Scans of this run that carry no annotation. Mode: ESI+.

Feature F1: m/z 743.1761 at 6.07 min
strong (>30%): 102.0680 133.0850 144.0779 146.0928 155.0976 743.1679
medium (5-30%): 166.0904 177.1104 188.1048 210.1169

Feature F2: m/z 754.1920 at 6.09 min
strong (>30%): 102.0677 133.0852 155.0979 177.1112
medium (5-30%): 144.0755 146.0930 166.0901 168.1054 188.1024 752.6823

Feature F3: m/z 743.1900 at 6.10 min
strong (>30%): 102.0667 120.0778 124.0798 133.0860 144.0756 155.0970 166.0883 177.1120 221.1375 279.8185

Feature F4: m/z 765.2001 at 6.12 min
strong (>30%): 102.0672 133.0851 146.0952 155.0964 166.0868 175.0981 177.1119 188.0987
medium (5-30%): 144.0748 210.1136

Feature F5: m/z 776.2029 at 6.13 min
strong (>30%): 102.0671 124.0797 133.0847 146.0902 155.0963 166.0901 168.1042 177.1107 199.1233
medium (5-30%): 144.0758

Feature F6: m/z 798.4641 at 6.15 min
strong (>30%): 102.0673 124.0801 133.0854 146.0912 155.1003 166.0873 177.1106
medium (5-30%): 129.1000 136.0790 144.0806

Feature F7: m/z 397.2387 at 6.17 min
strong (>30%): 115.9593 232.9374 268.9171 274.9722 288.9435 393.9645
medium (5-30%): 158.9963 254.8027 326.9767 332.9656

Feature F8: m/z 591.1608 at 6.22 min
strong (>30%): 124.0808 133.0859 144.0760 146.0919 166.0899 177.1112
medium (5-30%): 102.0668 131.0594 174.0721 232.1283

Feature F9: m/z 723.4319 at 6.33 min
strong (>30%): 102.0669 124.0809 129.0986 131.0663 133.0857 144.0744 146.0916 155.0995 177.1095 232.1291

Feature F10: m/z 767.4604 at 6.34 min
strong (>30%): 133.0858 144.0766 166.0892 168.1074 177.1124 188.1010
medium (5-30%): 102.0667 124.0784 254.1418 437.2303

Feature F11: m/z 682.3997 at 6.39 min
strong (>30%): 102.0671 124.0792 133.0853 144.0763 166.0902 177.1120 188.1007 210.1136 393.2097 622.0216

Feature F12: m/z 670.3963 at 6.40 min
strong (>30%): 133.0851 166.0900 177.1126 221.1351
medium (5-30%): 102.0662 124.0796 144.0780 146.0933 168.1042 188.0982

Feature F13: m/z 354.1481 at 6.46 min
strong (>30%): 262.0899 354.1456
medium (5-30%): 92.0559 108.0110 183.0362 184.0432 185.0505 261.0824 263.0927 294.0802

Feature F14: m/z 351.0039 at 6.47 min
strong (>30%): 262.0893
medium (5-30%): 91.0542 107.0052 108.0118 183.0350 184.0461 185.0495 261.0822 263.0917 294.0808

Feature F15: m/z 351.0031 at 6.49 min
strong (>30%): 183.0360 185.0529 261.0813 262.0895
medium (5-30%): 91.0504 108.0105 184.0391 245.9352 263.0943 294.0761

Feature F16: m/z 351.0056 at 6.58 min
strong (>30%): 262.0902
medium (5-30%): 91.0550 108.0102 149.9481 179.0364 184.0421 239.9637 250.1698 261.0783 275.0184

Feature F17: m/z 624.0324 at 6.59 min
strong (>30%): 622.0287
medium (5-30%): 540.0050
weak (<5%): 393.9700 455.9868 475.9936 477.9890 558.0153 624.0314

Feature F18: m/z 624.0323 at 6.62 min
strong (>30%): 622.0286
medium (5-30%): 540.0051
weak (<5%): 393.9705 413.9755 415.9729 455.9876 475.9932 477.9896 541.0071 558.0145

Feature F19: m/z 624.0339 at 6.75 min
strong (>30%): 622.0284
medium (5-30%): 477.9870 540.0054
weak (<5%): 393.9704 415.9711 455.9865 475.9933 558.0139 624.0353

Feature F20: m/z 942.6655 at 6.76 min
strong (>30%): 120.0803 129.1015 216.0964 716.4398 716.9452 823.5137 824.0002
medium (5-30%): 173.1270 215.1370 889.0026

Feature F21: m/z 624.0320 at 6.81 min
strong (>30%): 622.0292
medium (5-30%): 540.0064
weak (<5%): 393.9708 415.9729 455.9867 475.9948 477.9899 558.0157 624.0325

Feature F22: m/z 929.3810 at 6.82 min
strong (>30%): 110.0711 120.0798 129.1025 136.0748 183.1076 185.1265 197.1270 287.0961 763.3989
medium (5-30%): 913.3947

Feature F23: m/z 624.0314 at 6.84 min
strong (>30%): 622.0286
medium (5-30%): 477.9899 540.0054
weak (<5%): 331.9529 393.9712 455.9879 475.9934 558.0167 624.0321

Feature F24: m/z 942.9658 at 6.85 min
strong (>30%): 120.0803 129.1035 216.0969 716.9401 823.4981 824.0038 889.0256
medium (5-30%): 469.2288 716.4405 889.5223

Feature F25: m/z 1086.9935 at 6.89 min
strong (>30%): 120.0806 129.1028 198.0908 364.1398 823.5096 824.0060 824.5167 840.3925 996.5698 997.0713

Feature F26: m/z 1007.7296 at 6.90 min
strong (>30%): 120.0812 129.1023 216.0944 259.1039 286.1388 716.4509 717.4471 824.0078 889.5179 890.0371

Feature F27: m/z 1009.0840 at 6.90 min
strong (>30%): 120.0807 129.1003 259.1069 469.2321 716.4324 716.9532 823.5137 824.0053 940.0467 996.5776

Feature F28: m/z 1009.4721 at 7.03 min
strong (>30%): 120.0806 129.1012 214.1569 242.1457 346.1418 364.1470 531.2720 772.9863 824.0073 889.5457

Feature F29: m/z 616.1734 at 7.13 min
strong (>30%): 557.1608 616.1723
medium (5-30%): 110.0683 132.1011 301.3266 446.9555 456.0049 498.0186 558.1676 614.1858

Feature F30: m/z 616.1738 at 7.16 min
strong (>30%): 557.1609 616.1747
medium (5-30%): 555.1705 558.1660 614.1811
weak (<5%): 498.1534 499.1514 539.9926 543.1445 559.1649

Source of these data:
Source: Homo sapiens
Acquired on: maXis
Method: aqueous extract, maXis
Material: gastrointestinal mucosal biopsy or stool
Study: Human dataset
